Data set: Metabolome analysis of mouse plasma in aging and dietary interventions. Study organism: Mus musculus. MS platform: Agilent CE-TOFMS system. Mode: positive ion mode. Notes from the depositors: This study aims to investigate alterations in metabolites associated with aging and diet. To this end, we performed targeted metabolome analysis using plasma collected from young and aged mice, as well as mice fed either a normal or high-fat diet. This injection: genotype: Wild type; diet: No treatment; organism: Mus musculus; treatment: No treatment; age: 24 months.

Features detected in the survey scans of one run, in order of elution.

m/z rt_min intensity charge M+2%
67.361 13.80 2.6e3 - -
65.996 13.81 8.8e3 - -
68.020 13.84 3.9e3 - -
133.040 13.86 1.1e4 - -
67.266 13.87 2.8e3 - -
68.017 13.88 3.9e3 - -
66.160 13.89 1.3e4 - -
66.545 13.89 4.8e3 - -
64.017 13.89 3.2e3 - -
67.021 13.89 3.2e3 - -
165.059 13.91 4.6e3 - -
116.986 13.91 4.4e3 - -
93.053 13.92 3.3e3 - -
83.149 13.92 2.6e3 - -
66.024 13.95 8.8e3 - -
107.073 13.95 3.8e3 - -
68.068 13.95 2.7e3 - -
135.027 13.98 2.9e3 - -
66.019 13.99 9.3e3 - -
219.055 13.99 6.8e3 - -
66.380 13.99 6.0e3 - -
162.991 13.99 5.7e3 1 -
84.962 13.99 3.4e3 - -
153.031 14.00 7.0e3 - -
66.230 14.02 8.2e3 - -
457.353 14.02 2.9e3 - -
66.540 14.04 5.0e3 - -
97.212 14.05 2.6e3 - -
66.446 14.06 5.8e3 - -
116.986 14.06 4.2e3 - -
184.170 14.07 1.3e4 1 -
68.019 14.07 4.0e3 - -
165.059 14.08 5.1e3 - -
65.944 14.09 9.7e3 - -
112.039 14.10 3.1e3 - -
224.151 14.11 1.2e4 - -
66.945 14.18 3.4e3 - -
64.019 14.18 3.4e3 - -
66.262 14.19 8.0e3 - -
66.160 14.20 1.3e4 - -
